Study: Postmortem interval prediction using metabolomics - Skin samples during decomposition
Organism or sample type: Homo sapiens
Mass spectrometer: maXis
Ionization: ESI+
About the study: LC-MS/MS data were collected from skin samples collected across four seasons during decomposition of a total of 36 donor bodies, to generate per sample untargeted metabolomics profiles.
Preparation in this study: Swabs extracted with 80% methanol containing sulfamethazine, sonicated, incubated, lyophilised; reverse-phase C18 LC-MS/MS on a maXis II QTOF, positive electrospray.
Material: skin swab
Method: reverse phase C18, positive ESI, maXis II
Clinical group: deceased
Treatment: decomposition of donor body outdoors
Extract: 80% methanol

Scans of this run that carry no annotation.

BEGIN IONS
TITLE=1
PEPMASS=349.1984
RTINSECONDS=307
349.1968 999
347.1818 583
330.1406 185
309.1668 129
303.1741 142
291.1435 188
275.0306 195
247.1315 188
214.9935 152
193.0847 221
189.1152 165
178.1403 129
170.0946 190
149.0586 132
148.0267 246
146.0477 134
107.0825 170
95.0889 249
END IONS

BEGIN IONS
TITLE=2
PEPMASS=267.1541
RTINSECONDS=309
267.1502 999
265.2096 56
265.1839 59
252.2072 74
251.1971 103
249.2007 64
249.1571 77
238.1685 69
238.0955 57
202.1601 51
189.1489 71
185.1535 50
155.1154 67
151.0419 78
149.1246 55
139.0403 57
113.0934 62
109.1073 68
END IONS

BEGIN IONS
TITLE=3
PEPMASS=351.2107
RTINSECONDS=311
349.2586 273
349.2336 263
349.1914 999
349.1405 258
349.0540 278
341.2408 317
315.2018 375
311.1303 287
259.1724 331
247.0364 263
195.0733 244
169.0579 263
142.9108 244
127.1365 336
123.0318 302
108.0810 263
96.0509 278
95.0853 258
END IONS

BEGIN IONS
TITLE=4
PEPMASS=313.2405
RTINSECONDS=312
311.1272 92
296.2562 97
296.2251 134
295.2270 622
279.2388 183
278.2237 53
278.1717 60
277.2152 146
277.1746 74
237.2218 86
195.1395 55
167.1074 52
149.0593 999
143.0723 55
125.0915 75
121.0949 51
105.0353 61
97.1045 59
END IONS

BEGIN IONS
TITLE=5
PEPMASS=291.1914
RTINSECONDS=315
291.1872 999
289.1437 45
275.1834 84
274.1870 71
273.1901 56
265.2127 49
252.1285 59
251.1598 51
245.0349 73
232.2073 53
227.1937 84
215.0208 70
191.1038 99
179.1435 70
154.1184 104
137.0915 70
127.0739 101
119.0842 121
END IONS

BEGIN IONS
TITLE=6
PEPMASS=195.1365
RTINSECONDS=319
195.1343 999
178.0872 209
165.0117 156
107.0875 242
105.0430 111
95.0775 201
END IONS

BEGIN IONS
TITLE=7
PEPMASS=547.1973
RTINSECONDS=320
545.3450 62
545.3049 63
544.2719 38
529.2477 37
500.3381 37
373.1951 31
339.0974 40
338.1068 114
337.2281 32
337.1040 999
336.2293 53
336.2047 43
335.2194 302
265.1752 32
237.0647 34
233.0776 190
215.1275 31
196.0882 31
END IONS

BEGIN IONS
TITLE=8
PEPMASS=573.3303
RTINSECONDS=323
555.3098 42
369.2325 30
366.1227 30
365.1321 139
338.1039 87
337.1016 999
337.0206 50
262.1144 57
261.1077 462
END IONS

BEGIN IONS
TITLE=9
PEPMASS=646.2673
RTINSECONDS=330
338.1078 43
337.2345 36
337.1031 999
335.2151 164
335.1702 50
333.2016 120
333.1705 43
332.1469 74
331.1893 34
329.1682 30
316.1226 40
315.1205 159
150.0603 34
149.0563 172
END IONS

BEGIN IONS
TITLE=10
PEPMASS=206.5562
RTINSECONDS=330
189.1664 149
189.1283 130
179.1001 97
176.9577 137
162.0976 95
160.9907 118
113.0969 170
106.0366 99
105.0339 999
105.0077 201
91.0570 161
END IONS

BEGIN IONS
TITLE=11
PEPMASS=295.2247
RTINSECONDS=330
295.2205 877
293.2696 155
293.2072 999
293.0773 153
279.2348 237
278.2150 262
277.2145 911
277.1574 145
233.2205 161
189.1277 168
189.1061 220
181.1202 228
179.1399 153
167.1419 408
165.1283 147
129.0546 142
99.0844 205
93.0654 151
END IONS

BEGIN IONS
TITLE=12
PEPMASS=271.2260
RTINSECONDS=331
271.2288 310
253.2363 107
253.2276 93
253.1885 120
248.2179 90
236.2047 130
235.1993 999
217.2003 429
215.0177 98
193.1887 189
165.1246 120
165.0938 92
161.1323 92
149.0493 135
137.1012 122
133.0980 94
125.1267 130
85.1011 100
END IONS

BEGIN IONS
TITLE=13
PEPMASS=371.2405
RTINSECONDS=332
371.2386 999
369.3043 55
369.2477 125
369.2096 78
353.2487 50
291.2700 67
227.1257 92
227.0474 52
189.1124 161
189.0821 51
168.1292 56
157.1089 47
139.0688 48
129.0575 48
128.1138 52
127.1092 164
107.0816 64
97.1036 67
END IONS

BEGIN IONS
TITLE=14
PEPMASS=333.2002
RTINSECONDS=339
333.1974 904
331.2825 53
315.2135 61
315.1154 128
279.2301 35
279.2041 40
255.2284 46
217.0790 35
216.0178 41
189.1060 54
173.1214 43
152.0435 37
151.0635 44
150.0649 49
149.0602 999
141.1270 35
111.0795 36
105.0342 85
END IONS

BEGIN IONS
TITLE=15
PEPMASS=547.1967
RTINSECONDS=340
545.3320 141
545.1821 115
545.1562 90
544.3471 54
338.1074 241
338.0662 67
337.2318 38
337.1033 999
337.0650 200
335.2198 37
319.2415 31
261.1025 47
255.2056 36
233.0776 126
END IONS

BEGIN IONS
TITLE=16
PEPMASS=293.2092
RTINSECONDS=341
293.2070 999
291.1915 224
291.1602 120
277.2188 145
265.1927 41
264.0724 43
253.1365 103
249.0521 39
241.1925 45
170.1097 144
165.1235 45
161.1028 38
150.0879 49
124.1132 37
123.0800 43
111.0827 43
107.0853 42
95.0846 55
END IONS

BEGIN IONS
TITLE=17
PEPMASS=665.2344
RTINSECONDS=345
663.4170 38
353.1226 50
352.1219 200
351.1176 999
339.1003 44
338.1060 201
337.1017 962
337.0286 31
335.2211 36
END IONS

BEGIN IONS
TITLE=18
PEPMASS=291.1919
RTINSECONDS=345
291.1886 999
275.2104 122
275.1857 145
275.1748 140
275.1377 159
275.1153 76
265.2157 79
250.1841 81
247.1871 73
235.1494 140
219.1108 72
197.0055 69
193.1214 177
191.1477 72
186.0769 69
165.1211 86
117.0732 92
95.0765 82
END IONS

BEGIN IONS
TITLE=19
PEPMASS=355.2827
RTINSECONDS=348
355.2788 999
353.3109 230
353.2135 304
337.2697 522
310.1718 210
264.2362 216
263.2362 904
263.1914 189
246.2231 263
245.2263 506
161.1372 228
155.1452 212
136.1002 199
127.1113 220
121.1029 195
109.0956 162
107.0852 169
95.0802 189
END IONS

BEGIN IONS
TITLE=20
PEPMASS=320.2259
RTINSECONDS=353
320.2228 999
318.3181 58
318.2370 661
302.2131 55
302.1398 55
301.2082 345
301.1657 61
291.2250 45
279.2143 96
275.1972 57
273.1650 52
258.2188 56
249.0823 50
232.1232 48
221.1081 47
218.1149 59
187.1397 59
147.1140 53
END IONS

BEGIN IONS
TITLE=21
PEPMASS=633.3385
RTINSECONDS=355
454.3488 87
366.1371 160
365.1349 999
339.1505 33
338.1029 109
337.2376 35
337.2010 32
337.1018 445
335.2138 94
319.2220 53
318.2374 64
317.1915 36
293.2122 30
END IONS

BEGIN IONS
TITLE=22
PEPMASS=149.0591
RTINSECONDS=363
149.0588 999
105.0348 177
END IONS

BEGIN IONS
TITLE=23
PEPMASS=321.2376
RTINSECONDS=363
321.2364 999
319.2195 75
281.2492 92
277.2149 37
264.2350 32
263.2260 33
247.2331 43
240.1750 35
238.0683 41
205.1029 43
197.1521 40
183.1413 33
167.1449 43
165.1288 53
156.0881 32
144.1148 34
136.1151 39
111.1094 46
END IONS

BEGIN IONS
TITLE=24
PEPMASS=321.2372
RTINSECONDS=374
321.2356 999
319.3894 10
319.2232 20
304.1869 12
303.2294 37
289.0838 10
281.2478 30
263.2329 27
251.2539 23
218.1596 13
195.0778 10
190.1170 12
185.1169 9
175.1463 12
167.1339 11
147.1167 21
125.1238 16
111.0401 11
END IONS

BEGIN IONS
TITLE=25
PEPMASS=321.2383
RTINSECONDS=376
321.2357 999
319.2224 186
303.9194 40
293.1066 33
275.1573 42
263.2154 56
261.1131 42
261.0362 33
251.2500 40
235.1720 35
229.1535 38
177.1706 33
151.1466 57
151.1024 45
123.1154 60
120.0726 37
109.0950 34
97.1004 39
END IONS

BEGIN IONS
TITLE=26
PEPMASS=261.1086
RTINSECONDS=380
261.1094 999
259.2637 14
259.2184 16
258.9296 18
253.0684 34
247.0727 22
245.2332 36
243.2166 63
221.1962 32
215.1045 22
215.0601 24
199.9695 36
183.0774 32
176.0701 33
165.9864 24
161.0788 34
109.0941 24
100.0762 32
END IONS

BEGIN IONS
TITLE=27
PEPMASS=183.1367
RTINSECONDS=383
183.1353 999
167.1481 26
167.0813 24
166.8554 8
159.9711 32
141.9483 30
131.9738 27
130.9793 30
109.1013 23
101.0934 19
99.0458 27
95.0846 99
93.0701 36
86.9991 20
END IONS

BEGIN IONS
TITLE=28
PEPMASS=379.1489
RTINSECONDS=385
379.1448 999
377.3083 43
377.2407 37
362.2939 47
362.2413 27
360.3158 26
319.2236 28
252.1538 32
249.1619 31
197.0691 29
170.1931 31
163.1165 36
161.1217 25
128.9713 34
127.1204 25
123.0126 32
105.0527 38
95.0774 30
END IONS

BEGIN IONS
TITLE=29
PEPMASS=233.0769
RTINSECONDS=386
233.0744 999
231.2371 12
224.1307 25
218.9979 9
188.0928 26
141.1154 16
117.9872 7
107.0812 11
END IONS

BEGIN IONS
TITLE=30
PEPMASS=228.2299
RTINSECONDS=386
228.2295 999
210.0892 31
209.1928 75
209.1450 31
192.1811 47
191.1815 132
151.0939 52
139.1056 40
129.0936 40
122.1001 38
112.1173 45
111.1301 18
109.0954 39
98.0433 35
79.0575 51
END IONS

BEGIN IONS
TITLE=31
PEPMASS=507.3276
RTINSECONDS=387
507.3259 999
505.3111 19
505.2603 14
489.3457 13
451.2330 19
421.2035 13
381.1886 12
375.2068 13
337.2332 14
327.2016 19
279.2238 13
233.0776 18
223.1342 12
215.0763 13
133.0840 31
121.0666 14
89.0624 13
83.0883 14
END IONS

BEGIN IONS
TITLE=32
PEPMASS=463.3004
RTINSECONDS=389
463.3021 999
461.2869 70
377.1953 40
327.2106 49
315.2907 28
304.1435 29
271.2532 27
265.1658 32
255.1482 30
235.0877 29
232.1275 42
185.0783 29
183.2080 30
177.1160 39
175.0822 28
133.0853 68
98.0602 27
85.1033 47
END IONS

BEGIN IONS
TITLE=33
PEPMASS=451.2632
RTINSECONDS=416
451.2627 999
449.3165 174
449.2818 253
449.2377 143
436.3791 96
435.3550 62
386.2940 60
366.2657 65
350.3408 63
341.3260 67
225.0482 58
194.1157 58
187.1019 138
187.0788 58
186.9653 61
174.1076 108
153.0833 59
109.1042 68
END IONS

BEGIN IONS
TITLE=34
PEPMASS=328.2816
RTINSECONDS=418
326.3698 683
326.2499 481
326.1989 845
275.2684 199
239.2295 250
202.1755 196
189.1708 196
186.2157 159
175.1295 165
169.1153 171
153.1360 304
113.1362 162
109.0965 168
97.1042 225
90.0541 999
85.0655 239
83.0828 182
76.0434 157
END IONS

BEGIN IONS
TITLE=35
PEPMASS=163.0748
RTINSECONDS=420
163.0719 999
106.0414 119
105.0349 346
105.0163 152
END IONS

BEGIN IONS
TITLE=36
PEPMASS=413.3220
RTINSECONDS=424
413.3206 999
411.3654 111
411.3351 57
411.2715 24
395.3600 44
359.3418 22
353.3261 23
267.1656 37
233.2288 25
228.1363 24
227.1086 26
201.1674 24
168.0850 28
153.1037 29
145.0844 21
141.0858 26
95.0692 21
83.0526 28
END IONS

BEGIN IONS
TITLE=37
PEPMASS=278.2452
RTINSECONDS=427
278.2457 999
243.1980 65
234.1366 45
233.1068 66
221.1492 49
181.1266 62
179.1774 66
153.0889 73
149.0943 66
149.0216 70
137.1259 75
133.0882 56
126.0766 56
125.1288 79
109.0300 69
95.0742 45
93.0625 59
81.0630 59
END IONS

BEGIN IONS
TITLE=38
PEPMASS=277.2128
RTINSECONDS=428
277.2117 999
275.2377 16
260.2173 14
243.2050 17
236.1362 18
233.1219 17
223.1634 18
199.0992 21
193.1410 24
177.2066 29
167.1113 26
166.1339 25
165.1699 13
165.0836 14
119.0867 24
109.0989 19
95.0868 22
94.0722 27
END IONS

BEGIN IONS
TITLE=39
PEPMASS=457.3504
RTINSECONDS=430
457.3490 999
455.3363 83
454.3475 44
439.3543 118
438.3616 44
437.3507 54
351.2925 42
340.2612 43
325.2784 71
270.2326 62
245.2173 79
237.2080 54
201.1708 44
184.0335 51
182.1224 46
181.0867 45
154.0812 47
103.0416 43
END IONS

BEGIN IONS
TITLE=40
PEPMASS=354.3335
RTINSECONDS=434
352.3541 862
339.2801 676
336.3362 999
312.1969 588
300.1703 490
290.1848 490
283.8814 539
265.2560 989
263.2313 617
263.2062 539
239.2044 500
236.0886 529
212.2036 735
212.1804 793
210.2160 490
191.1820 548
116.0732 607
105.0726 656
END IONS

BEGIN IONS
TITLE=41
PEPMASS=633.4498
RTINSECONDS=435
633.4520 999
631.4225 117
630.4504 28
615.4224 30
376.2834 22
365.1006 22
354.2916 72
354.2649 46
353.2705 36
350.2659 41
349.2673 47
349.2437 42
337.1017 106
306.2481 26
304.2497 25
279.2200 28
177.1102 22
98.0662 21
END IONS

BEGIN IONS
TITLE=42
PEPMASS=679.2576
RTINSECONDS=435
677.4749 220
677.3367 38
677.2330 47
676.4606 66
514.4178 62
514.3787 32
367.1447 31
366.1380 205
365.1368 999
338.1051 96
337.1057 487
337.0582 56
282.2770 45
END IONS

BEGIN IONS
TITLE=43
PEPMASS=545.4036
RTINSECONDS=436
545.4019 999
543.3724 34
543.3448 28
540.3639 19
528.3676 16
447.2797 19
445.2795 18
338.0938 17
337.0975 91
267.1208 19
261.1010 27
249.1447 17
233.0696 19
229.1530 18
215.1542 17
209.1112 17
141.0831 16
115.0685 29
END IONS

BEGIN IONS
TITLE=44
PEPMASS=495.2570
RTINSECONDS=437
495.2559 999
493.3394 83
493.3036 52
493.2533 18
479.3846 30
442.2043 12
441.1938 17
440.1941 25
439.1946 31
429.3287 14
385.1412 24
383.1197 21
349.2683 13
305.2383 15
281.2432 12
276.2026 14
221.1152 15
207.0912 12
END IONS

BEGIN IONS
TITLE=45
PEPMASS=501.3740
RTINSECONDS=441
501.3699 999
499.3705 103
498.3522 57
481.3005 58
480.3774 101
353.1815 68
312.2501 56
311.2666 106
257.1561 51
247.1458 65
245.1399 230
233.0743 132
227.1281 83
203.0971 65
186.0736 57
183.1355 73
168.1492 53
112.0711 60
END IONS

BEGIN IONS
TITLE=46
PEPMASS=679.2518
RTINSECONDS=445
677.4613 125
677.3720 62
676.4406 37
507.3548 35
463.2495 34
367.1184 35
366.1403 292
365.1329 999
365.0343 41
339.1112 67
338.1076 162
337.0996 533
337.0296 42
325.2222 36
295.2292 34
244.0978 31
227.1325 37
195.0978 40
END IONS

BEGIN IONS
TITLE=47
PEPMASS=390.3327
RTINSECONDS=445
390.3305 999
388.7158 78
388.3613 83
388.3195 261
373.1810 33
289.1709 67
251.1058 63
251.0158 161
181.0956 52
177.1680 87
167.0337 135
163.1092 78
155.0815 107
149.0290 126
141.0912 67
121.1115 104
118.0896 65
103.0750 80
END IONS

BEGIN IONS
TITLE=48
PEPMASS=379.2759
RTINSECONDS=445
379.2792 999
377.3076 598
361.3242 179
360.3601 193
334.3181 175
276.1819 182
261.1341 230
233.2277 193
227.1688 241
221.1164 270
193.1680 197
179.0861 179
171.1064 164
169.0011 215
155.1310 379
127.0734 186
121.0922 226
116.0705 500
END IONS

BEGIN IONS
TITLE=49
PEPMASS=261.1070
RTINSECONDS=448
261.1075 999
95.0868 42
END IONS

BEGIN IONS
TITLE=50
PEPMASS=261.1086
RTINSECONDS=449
261.1058 999
218.1184 38
162.8141 45
END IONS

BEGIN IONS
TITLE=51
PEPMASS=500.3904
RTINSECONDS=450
497.3357 45
484.3845 43
483.3917 242
482.3823 999
481.3538 64
480.3402 52
314.2793 109
313.2715 436
283.1640 46
245.1603 53
244.1488 336
227.1277 117
171.1199 92
170.1179 601
170.0541 42
153.0947 54
152.1079 44
125.0967 99
END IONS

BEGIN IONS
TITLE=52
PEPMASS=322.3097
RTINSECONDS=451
322.3105 999
320.2322 102
320.2012 59
287.2255 88
281.2479 122
280.2177 185
277.2812 80
276.1888 77
252.2288 96
223.1302 96
198.1322 82
168.1456 120
157.0959 106
151.1454 96
142.1225 106
135.0064 110
121.1084 143
109.0994 94
END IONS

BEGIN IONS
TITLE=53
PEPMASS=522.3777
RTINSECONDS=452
522.3712 999
520.3758 334
520.3585 247
519.3720 240
508.3989 174
492.4068 160
418.1638 167
237.1662 150
229.1777 177
227.1215 266
209.1298 174
179.1069 177
173.1315 177
171.1070 167
137.1242 172
111.0909 160
95.0864 145
83.0821 162
END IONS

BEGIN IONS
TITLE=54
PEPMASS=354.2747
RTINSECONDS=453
354.2761 999
352.3918 78
352.3661 98
352.2901 46
352.2272 60
331.2891 62
325.3408 50
317.3106 54
284.3340 86
237.0932 60
230.1387 60
216.1878 59
185.0083 50
165.0948 114
148.0777 50
131.0937 46
110.1088 59
90.0567 110
END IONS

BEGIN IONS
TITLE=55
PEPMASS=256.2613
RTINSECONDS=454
256.2586 999
237.2491 70
237.2245 141
170.1571 102
123.1178 141
105.0693 152
END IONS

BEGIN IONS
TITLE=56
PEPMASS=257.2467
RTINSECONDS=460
257.2444 999
205.1790 92
89.0559 77
END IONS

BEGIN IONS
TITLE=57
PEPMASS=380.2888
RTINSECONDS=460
380.2863 999
378.2901 49
378.1980 35
364.3600 43
363.2891 34
361.2530 53
345.1618 35
336.3040 48
321.2665 43
263.2079 34
260.2099 53
218.0371 40
209.1936 41
204.1514 44
201.1356 39
197.1317 54
100.1114 36
92.0566 57
END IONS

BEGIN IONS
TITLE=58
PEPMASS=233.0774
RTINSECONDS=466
233.0757 999
217.1961 34
112.0464 36
101.0590 35
END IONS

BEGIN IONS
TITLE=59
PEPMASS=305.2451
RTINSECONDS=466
303.2937 716
303.2354 776
303.2190 999
303.1694 313
303.0625 447
214.7600 641
174.0927 582
163.0802 969
146.0880 671
145.0760 716
END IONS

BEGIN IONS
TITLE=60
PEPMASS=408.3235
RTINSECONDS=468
408.3224 793
406.3424 480
406.3073 999
405.4222 236
388.3263 275
365.2840 221
315.3185 214
287.2360 332
277.2046 259
273.1362 263
149.0885 217
145.1242 240
144.1386 206
133.0905 221
123.0817 210
110.0996 271
105.0702 682
81.0494 271
END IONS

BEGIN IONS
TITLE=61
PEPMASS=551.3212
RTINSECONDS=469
551.3176 999
549.3719 770
549.3246 154
549.2578 79
548.3701 64
536.4395 60
497.2633 69
477.2433 47
451.2558 115
449.2417 117
375.1498 49
313.2012 63
265.2488 67
226.0713 53
224.1996 48
211.1313 52
211.0928 73
153.1260 59
END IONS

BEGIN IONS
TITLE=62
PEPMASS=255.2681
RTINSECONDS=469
239.1549 943
237.2184 679
221.1211 905
219.2020 943
201.1747 716
176.9898 999
161.0926 961
126.1257 697
95.0829 773
END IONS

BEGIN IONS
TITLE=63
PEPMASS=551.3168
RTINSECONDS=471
551.3239 827
549.4735 33
549.3743 999
548.3623 87
536.4096 37
477.2252 64
449.2512 44
382.1964 37
339.2976 48
321.1543 32
313.2769 36
300.1480 45
179.1365 34
173.0836 32
133.1033 34
109.1029 32
97.0602 37
END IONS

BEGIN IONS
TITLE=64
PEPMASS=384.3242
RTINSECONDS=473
384.3208 999
368.3651 31
293.2881 33
245.2348 38
225.1315 32
204.1130 32
204.0959 41
199.1237 35
190.1190 39
189.0059 42
123.1106 53
122.0953 370
118.0838 53
105.0698 282
105.0214 35
96.0878 32
95.0767 35
93.0674 30
END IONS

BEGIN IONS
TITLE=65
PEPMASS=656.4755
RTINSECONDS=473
639.3741 202
638.4749 209
638.3934 216
483.3797 255
483.3474 233
468.3791 192
456.3410 170
455.3749 180
429.2484 203
401.2165 231
400.2317 999
355.1884 218
313.2738 242
244.1658 192
243.1180 240
227.1275 495
213.1237 194
170.1173 438
END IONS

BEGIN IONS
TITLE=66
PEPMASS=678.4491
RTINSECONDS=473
678.4420 289
676.4674 264
676.4296 85
675.4841 69
662.4473 58
400.2323 68
396.1777 56
382.2387 59
366.1530 193
366.1268 64
365.1367 999
338.1104 165
337.0969 248
337.0445 61
326.1959 69
281.1815 62
280.1875 64
223.1225 59
END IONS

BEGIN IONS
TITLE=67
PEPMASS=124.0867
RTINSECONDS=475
124.0862 999
115.9658 83
END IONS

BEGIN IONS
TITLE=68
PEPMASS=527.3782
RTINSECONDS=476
509.3819 999
508.3587 733
468.3558 869
467.3642 856
467.2890 532
461.3145 448
449.3457 733
339.2965 571
245.1296 655
233.1335 513
227.1184 558
201.1641 584
188.1523 830
187.1447 856
170.1105 500
151.1115 973
96.0831 519
95.0819 578
END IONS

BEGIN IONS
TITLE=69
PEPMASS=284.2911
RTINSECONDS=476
284.2911 999
282.2804 245
265.2634 76
265.2287 131
265.1425 78
249.2521 148
243.2582 91
213.1903 64
203.1201 114
181.1221 119
163.1428 106
138.1070 104
137.1253 95
136.1072 91
135.1067 82
117.8978 82
97.1059 127
95.0839 155
END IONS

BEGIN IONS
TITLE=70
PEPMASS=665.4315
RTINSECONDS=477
663.4650 999
662.4226 313
491.3369 162
412.2133 229
365.1285 203
351.3373 182
351.2467 208
350.3401 321
338.1883 187
325.1949 190
313.2711 365
312.3240 231
312.1751 175
252.2383 164
246.2336 172
231.1095 162
227.1356 205
183.1228 169
END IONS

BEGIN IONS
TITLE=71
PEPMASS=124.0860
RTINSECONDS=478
124.0887 999
106.0704 86
END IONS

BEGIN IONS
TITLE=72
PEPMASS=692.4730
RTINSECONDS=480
692.4689 999
690.5013 300
689.5030 105
689.4236 79
654.3730 87
508.4128 74
506.3412 90
436.2360 166
367.2733 90
338.0392 101
312.3196 79
309.1098 79
279.2251 74
267.1194 93
225.1258 74
211.0887 87
171.0585 77
170.1172 75
END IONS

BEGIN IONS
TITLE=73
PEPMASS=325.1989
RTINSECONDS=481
325.1981 999
323.3933 28
323.2406 31
307.2797 39
307.1884 46
306.2873 32
284.2351 38
283.2624 40
278.1996 36
269.2115 52
256.2495 89
254.2435 49
247.2450 50
233.0482 62
228.2236 43
211.1333 56
206.1250 35
184.1633 68
END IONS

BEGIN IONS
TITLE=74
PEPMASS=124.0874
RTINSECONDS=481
124.0878 999
123.0768 106
END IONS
